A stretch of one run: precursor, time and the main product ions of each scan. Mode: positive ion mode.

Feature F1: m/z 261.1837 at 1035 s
177.148 999
243.260 845
217.251 236
205.228 160
149.123 140
191.211 111
139.104 102
244.204 88
121.148 58
215.037 48

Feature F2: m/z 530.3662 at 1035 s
373.274 999
485.491 771
512.534 169
404.412 150
209.182 133
403.453 125
471.498 117
467.333 115
359.299 100
513.501 99

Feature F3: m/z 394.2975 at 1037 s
155.085 999
349.400 963
336.340 391
338.385 297
334.342 279
378.462 259
337.247 241
385.654 194
156.051 190
247.241 168

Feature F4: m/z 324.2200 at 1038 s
308.017 999
264.148 689
151.159 190
209.218 139
261.330 139
268.278 133
223.251 130
309.121 119
224.205 115
270.307 109

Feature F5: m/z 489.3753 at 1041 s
489.378 999
377.253 324
105.070 241
140.107 41
335.255 32
119.049 27
223.130 20
362.230 14
233.117 13
474.355 12

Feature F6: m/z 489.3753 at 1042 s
377.329 999
383.317 120
471.403 103
369.343 95
335.325 84
293.166 81
233.197 70
474.548 53
223.240 31
105.059 29

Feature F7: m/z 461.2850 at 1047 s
443.415 999
405.340 550
444.469 280
415.431 173
349.376 148
348.398 136
387.428 103
404.409 103
416.437 64
446.426 62

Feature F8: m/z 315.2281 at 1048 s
297.342 999
233.246 594
298.258 451
149.170 158
245.159 146
257.307 144
283.238 112
189.023 103
209.254 78
215.237 74

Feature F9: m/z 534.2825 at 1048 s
105.070 999
249.112 258
119.049 155
195.003 124
121.065 43
111.044 37
129.055 31
339.289 28
369.170 23
340.292 22

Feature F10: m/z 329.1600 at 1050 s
311.246 999
273.174 481
253.116 275
312.363 219
269.263 186
251.134 148
207.237 135
245.203 100
271.321 83
129.063 78

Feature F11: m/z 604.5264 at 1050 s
604.527 999
492.401 429
140.143 336
465.390 103
380.276 86
353.265 58
116.107 37
95.086 16
133.086 11
109.101 11

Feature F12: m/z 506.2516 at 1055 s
489.409 999
419.359 661
488.567 243
487.891 135
461.450 124
446.397 107
377.276 84
388.458 82
376.362 81
443.388 70

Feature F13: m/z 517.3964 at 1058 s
431.506 999
461.506 316
364.425 266
499.604 117
432.220 93
362.405 72
390.471 64
430.704 46
444.673 29
458.445 27

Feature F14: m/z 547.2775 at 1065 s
461.382 999
349.258 479
435.317 222
133.086 195
103.039 154
121.065 118
292.233 104
393.320 88
291.230 81
165.090 79

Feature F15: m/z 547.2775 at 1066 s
461.547 999
529.559 955
530.556 949
435.502 423
349.379 239
417.437 81
462.267 72
528.614 54
379.401 30
442.426 30

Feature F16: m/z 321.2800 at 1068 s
209.236 999
151.182 88
210.228 51
277.245 50
195.249 46
249.228 43
149.125 41
251.298 36
293.329 33
247.144 28

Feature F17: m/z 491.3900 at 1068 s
491.393 999
379.269 609
105.070 149
106.073 70
446.338 15
119.049 15
107.076 13

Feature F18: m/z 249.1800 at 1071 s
149.184 999
179.231 876
151.190 799
132.167 653
165.198 604
175.184 547
135.112 529
109.126 450
193.236 328
191.239 257

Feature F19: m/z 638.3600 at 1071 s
151.015 999
277.216 350
165.091 177
233.189 151
283.094 118
638.363 111
121.065 111
209.117 93
195.041 74
151.052 70

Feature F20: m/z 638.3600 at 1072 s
509.312 999
621.538 585
283.220 377
277.284 330
321.259 315
620.589 249
582.447 225
150.979 204
209.136 161
327.165 132

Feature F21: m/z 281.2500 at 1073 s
263.317 999
223.260 129
207.175 73
239.302 72
224.264 64
181.229 56
221.267 41
151.135 29
253.277 25

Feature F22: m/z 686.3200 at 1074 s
669.531 999
621.435 993
431.209 406
429.183 232
430.327 155
668.634 125
355.185 64
357.143 63
626.622 55
623.430 54

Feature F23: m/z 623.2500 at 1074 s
567.190 999
623.253 842
393.086 169
449.149 106
369.183 81
525.180 77
581.242 71
175.112 70
255.078 67
313.120 45

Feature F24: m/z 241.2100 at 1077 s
223.261 999
195.234 86
185.209 76
224.150 57
167.186 47
109.131 39
129.161 37
135.099 32
140.113 28
199.217 26

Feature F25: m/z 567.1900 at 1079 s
393.255 999
525.452 672
549.574 534
507.519 355
548.575 310
511.376 284
313.215 203
509.549 184
550.664 176
522.609 171

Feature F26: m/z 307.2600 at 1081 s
289.357 999
251.151 460
250.309 342
271.333 165
237.155 117
123.138 110
205.254 94
247.296 78
181.141 64
167.116 59

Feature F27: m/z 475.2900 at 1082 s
363.171 999
155.010 333
339.289 283
419.234 189
137.000 187
307.109 184
211.036 140
193.025 129
95.086 34
98.984 30

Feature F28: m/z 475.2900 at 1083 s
419.315 999
363.291 114
339.403 113
457.460 39
420.198 27

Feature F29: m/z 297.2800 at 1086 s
279.280 999
261.296 685
151.173 362
179.118 212
137.121 145
109.121 105
195.160 96
191.196 81
241.280 76
219.255 72

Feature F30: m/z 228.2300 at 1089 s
210.225 999
140.174 167
165.953 145
184.207 105
200.143 104
185.096 84
182.116 82
141.147 79
99.084 64
176.122 49

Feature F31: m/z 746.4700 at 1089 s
255.231 999
184.073 357
133.086 294
177.112 71
95.086 42
256.238 38
395.747 36
385.963 35
250.104 29
132.834 29

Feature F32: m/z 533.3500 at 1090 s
195.002 999
339.289 590
176.992 411
441.236 224
269.040 97
199.133 88
459.248 72
515.272 68
184.074 60
133.086 53

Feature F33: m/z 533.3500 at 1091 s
515.502 999
441.322 361
195.011 314
436.865 223
516.478 199
392.766 168
379.467 152
525.002 145
497.567 142
475.364 136

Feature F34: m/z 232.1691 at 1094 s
215.199 999
189.171 903
109.117 549
198.082 429
197.054 398
173.175 342
159.156 278
115.851 229
215.936 227
170.019 210

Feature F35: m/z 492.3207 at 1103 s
476.476 999
393.213 398
393.918 110
433.516 78
435.501 60
384.824 47
381.404 47
474.505 33
461.484 25
419.514 25

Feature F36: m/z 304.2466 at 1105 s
286.341 999
248.108 614
272.322 310
281.956 300
287.267 294
246.210 262
219.101 233
76.882 210
248.839 173
165.106 171

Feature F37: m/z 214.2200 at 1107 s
196.252 999
158.122 957
138.138 211
97.112 185
156.140 106
126.924 87
114.157 79
130.168 69
184.179 67
173.092 50

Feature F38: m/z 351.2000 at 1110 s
315.359 999
151.164 435
191.202 414
109.115 328
334.354 250
305.348 181
123.108 140
149.179 123
295.341 93
293.323 91

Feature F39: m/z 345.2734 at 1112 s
328.330 999
156.204 843
327.324 457
310.363 361
168.162 187
289.261 110
149.170 77
300.369 71
285.259 69
223.227 68

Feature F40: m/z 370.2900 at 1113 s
227.127 999
165.091 402
121.065 203
133.086 169
352.320 99
335.295 69
123.116 44
95.086 34
355.853 34
311.763 30

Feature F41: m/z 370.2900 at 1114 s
353.336 999
227.184 779
227.955 31
325.331 27
351.403 25

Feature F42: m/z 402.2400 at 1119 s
318.344 999
357.443 626
385.463 522
367.452 243
343.240 150
342.320 130
366.426 117
346.424 79
262.328 77
300.357 63

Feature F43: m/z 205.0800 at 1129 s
149.194 999
135.105 820
163.192 415
188.216 149
148.142 109
163.962 73
161.097 70
156.034 46
135.861 42
144.024 38

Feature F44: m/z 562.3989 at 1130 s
553.543 999
544.573 901
545.534 716
433.165 355
454.409 275
495.833 253
298.290 190
499.378 168
517.352 147
543.716 143

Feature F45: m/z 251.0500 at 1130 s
154.096 999
234.143 350
209.244 162
215.259 134
235.280 83
126.999 72
161.101 53
209.991 40
162.154 35
93.057 32

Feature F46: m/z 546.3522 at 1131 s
528.539 999
184.143 805
529.532 261
184.919 65
483.576 22
530.209 21

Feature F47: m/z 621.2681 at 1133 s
565.210 999
621.273 931
509.148 163
433.117 115
377.055 78
369.182 24

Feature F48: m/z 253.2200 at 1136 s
235.283 999
196.189 302
180.220 182
138.156 169
195.065 99
151.183 95
178.153 77
217.246 72
197.157 71
123.154 67

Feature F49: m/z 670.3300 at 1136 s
653.500 999
652.802 178
196.195 149
614.423 64
610.293 55
638.609 54
622.456 54
612.704 52
625.552 51
611.558 43

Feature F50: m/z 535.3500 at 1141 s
475.457 999
476.358 452
517.570 375
477.320 130
490.548 106
518.452 100
474.726 75
438.905 67
419.451 58
499.566 53

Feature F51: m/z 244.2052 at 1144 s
226.272 999
188.183 229
186.128 201
184.214 199
236.786 128
216.907 128
134.132 86
198.238 81
76.048 77
211.012 71

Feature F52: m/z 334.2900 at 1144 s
131.101 999
113.095 420
299.355 56
192.203 45
137.093 44
291.716 38
131.957 35
163.108 33
302.324 33
263.257 30

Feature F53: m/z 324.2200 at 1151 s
306.361 999
307.345 683
279.238 303
296.371 152
265.326 124
268.319 112
247.297 97
267.329 78
212.259 66
251.307 56

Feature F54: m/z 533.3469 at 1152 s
508.101 999
477.581 910
515.584 676
525.115 635
502.594 406
501.613 369
454.088 350
475.652 327
337.976 310
431.500 267

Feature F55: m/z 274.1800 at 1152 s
257.290 999
255.311 196
135.097 140
152.130 115
218.217 109
216.203 103
239.183 88
150.170 79
136.036 75
214.221 74

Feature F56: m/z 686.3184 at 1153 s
669.555 999
431.260 217
429.295 138
668.541 136
623.427 131
613.523 83
430.285 80
621.583 61
629.585 55
628.737 40

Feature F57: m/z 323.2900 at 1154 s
305.345 999
323.293 335
287.330 265
123.135 101
239.229 62
191.189 59
165.126 56
253.190 55
252.252 40
203.201 31

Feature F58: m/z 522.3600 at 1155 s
477.431 999
476.380 176
409.373 139
504.504 106
421.398 102
410.423 98
505.471 93
478.197 62
420.483 44
462.416 29

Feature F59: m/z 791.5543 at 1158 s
133.086 999
103.039 534
177.112 184
283.262 146
134.089 139
90.063 129
131.071 57
104.042 57
308.800 50
404.151 48

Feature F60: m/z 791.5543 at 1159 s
606.808 999
592.579 659
591.568 336
774.807 326
605.802 97
783.343 88
773.896 72
607.681 28
309.351 25

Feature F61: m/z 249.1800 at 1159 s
193.199 999
232.253 186
189.094 162
132.999 107
179.955 100
105.121 90
81.043 81
165.969 72
224.207 69
189.778 60

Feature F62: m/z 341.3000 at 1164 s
219.244 999
323.401 639
151.101 222
299.369 158
257.212 132
191.147 114
135.161 108
225.229 72
169.145 70
305.356 52

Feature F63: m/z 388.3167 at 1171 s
332.152 999
352.210 489
269.248 344
222.185 308
370.284 301
133.086 291
331.149 266
106.914 198
332.999 192
105.069 189

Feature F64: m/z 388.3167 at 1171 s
371.423 999
332.338 531
343.409 339
325.392 245
331.368 166
269.325 128
342.675 111
304.323 74
360.424 73
137.128 65

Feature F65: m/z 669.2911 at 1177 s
621.478 999
651.629 596
613.540 240
637.546 212
652.580 201
571.751 185
195.090 167
595.440 136
609.630 118
633.625 109

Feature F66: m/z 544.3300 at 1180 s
146.982 999
339.289 592
485.263 513
227.083 116
544.337 74
361.271 49
135.080 23
104.107 21

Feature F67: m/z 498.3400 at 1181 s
184.073 999
104.107 588
185.077 411
186.078 302
480.334 197
105.110 190
442.219 71
167.980 70
437.201 42
441.217 30

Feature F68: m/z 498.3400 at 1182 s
479.489 999
480.484 790
184.131 332
185.127 120
104.105 83
186.111 40
441.413 40
481.388 30
105.134 25

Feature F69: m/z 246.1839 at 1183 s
228.276 999
147.117 949
204.141 720
95.016 545
205.217 514
171.208 469
202.979 453
136.078 358
232.060 302
201.903 259

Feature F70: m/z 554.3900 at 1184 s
496.546 999
537.616 223
536.614 137
509.560 97
524.588 78
481.547 72
491.559 67
497.465 35
498.477 35
519.659 31

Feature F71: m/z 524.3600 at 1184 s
184.073 999
185.077 173
186.078 119
104.107 52
524.367 48

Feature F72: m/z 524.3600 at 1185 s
506.516 999
184.133 846
185.124 277
505.563 224
186.144 158
507.391 89
421.458 39
504.589 36
339.411 36
411.449 33

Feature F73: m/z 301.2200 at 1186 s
217.122 999
301.216 573
189.091 295
188.083 98
216.114 39
149.060 38
140.143 24

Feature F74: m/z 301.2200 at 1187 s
217.189 999
189.157 123
283.332 113
245.258 34
217.943 27

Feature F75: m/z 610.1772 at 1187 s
355.070 999
285.010 278
221.084 241
299.062 208
239.095 160
149.045 146
553.256 131
281.051 111
415.036 93
400.985 86

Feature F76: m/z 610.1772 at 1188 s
355.158 999
553.448 121
502.948 112
503.720 81
577.401 68
371.263 62
221.169 59
592.637 57
593.517 52
355.763 51

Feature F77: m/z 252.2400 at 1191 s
153.202 999
138.114 814
234.268 133
235.298 65
138.842 65
210.251 37
166.202 34
194.218 27
179.174 20

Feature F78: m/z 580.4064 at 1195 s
522.566 999
562.492 269
563.583 136
525.438 72
520.591 61
535.544 58
184.176 51
545.684 50
324.239 47
481.011 41

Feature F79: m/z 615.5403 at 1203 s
502.667 999
504.289 433
598.666 280
604.650 275
140.175 194
597.581 179
475.689 134
390.481 96
607.090 80
415.438 68

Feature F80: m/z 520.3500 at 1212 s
475.448 999
419.386 139
476.108 41
461.460 41
502.594 32
503.498 31
460.422 29

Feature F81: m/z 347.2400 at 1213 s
291.244 999
329.366 428
235.197 171
225.201 54
193.221 47
207.241 42
330.394 40
149.119 35
263.314 28
311.343 28

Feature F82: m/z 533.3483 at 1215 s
515.564 999
477.566 332
524.549 273
473.345 249
488.438 233
525.168 232
380.407 203
514.512 201
476.444 188
421.500 158

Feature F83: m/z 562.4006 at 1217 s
544.577 999
502.517 858
499.320 693
543.768 600
545.501 589
517.479 460
503.419 457
504.506 377
475.559 361
530.440 267

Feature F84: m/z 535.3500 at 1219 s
475.429 999
517.550 224
476.397 131
474.803 94
493.284 77
448.505 77
479.402 70
516.611 65
490.490 63
518.501 61

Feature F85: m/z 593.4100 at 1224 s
535.576 999
534.429 155
575.568 117
576.525 58
537.442 48
585.206 40
584.577 26
536.440 25
577.576 23
533.191 23

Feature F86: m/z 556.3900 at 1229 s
556.397 999
104.107 303
184.073 280
125.000 20
149.081 18
131.070 17
133.086 13
464.349 6

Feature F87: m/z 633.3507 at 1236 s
216.123 999
633.352 664
419.231 624
123.117 256
136.053 210
383.254 136
570.352 77
597.375 67
100.076 55
218.131 52

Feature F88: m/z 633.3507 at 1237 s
597.589 999
419.448 483
216.254 193
598.245 71
383.469 65
567.597 57
501.529 37
570.590 32

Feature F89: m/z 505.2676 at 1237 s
136.089 999
364.393 868
445.397 385
218.214 237
411.344 221
487.458 215
458.397 204
446.390 180
363.389 77
449.377 40

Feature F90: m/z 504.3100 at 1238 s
460.458 999
445.453 979
486.503 770
461.425 243
364.414 214
459.455 162
487.497 119
485.562 95
163.980 83
446.532 50

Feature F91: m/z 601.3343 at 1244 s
583.617 999
584.667 861
341.410 327
590.060 292
565.583 140
582.691 110
556.612 92
541.567 81
498.468 77
489.676 77

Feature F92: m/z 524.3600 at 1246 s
506.506 999
505.512 519
184.106 203
185.081 94
463.362 47
186.098 44
507.448 39
504.548 37

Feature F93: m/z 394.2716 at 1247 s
377.401 999
378.235 25

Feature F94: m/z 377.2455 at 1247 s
123.117 999
109.101 847
359.291 735
95.086 728
345.266 637
123.080 628
137.133 552
293.184 508
155.011 487
149.060 458

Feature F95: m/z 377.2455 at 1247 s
155.086 999
293.156 412
307.291 329
135.181 141
239.265 137
277.259 136
345.362 133
149.174 92
293.837 69
303.342 66

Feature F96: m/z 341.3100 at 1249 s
323.367 999
281.229 441
95.108 156
271.282 145
257.308 130
219.227 127
149.173 89
135.172 87
153.122 76
229.187 64

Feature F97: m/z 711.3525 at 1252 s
653.300 999
597.236 248
711.344 186
369.182 183
255.232 155
168.138 44
259.169 42
256.235 34
103.039 32
133.086 26

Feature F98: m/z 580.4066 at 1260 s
522.514 999
562.592 175
563.533 114
520.469 113
525.336 73
517.587 64
521.524 63
561.620 61
535.571 60
545.454 59

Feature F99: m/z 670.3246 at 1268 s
255.232 999
282.251 187
281.247 177
133.086 124
283.257 58
524.265 58
193.156 48
150.952 47
172.931 43
129.908 43

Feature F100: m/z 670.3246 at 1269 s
653.515 999
652.642 443
255.323 153
625.604 120
612.688 69
611.559 68
662.106 53
651.628 52
610.592 48
597.616 43

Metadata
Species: Homo sapiens
MS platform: LTQ Orbitrap Velos
Time: 48 h
Treatment: mock infection
Material: primary human airway epithelial cells
Method: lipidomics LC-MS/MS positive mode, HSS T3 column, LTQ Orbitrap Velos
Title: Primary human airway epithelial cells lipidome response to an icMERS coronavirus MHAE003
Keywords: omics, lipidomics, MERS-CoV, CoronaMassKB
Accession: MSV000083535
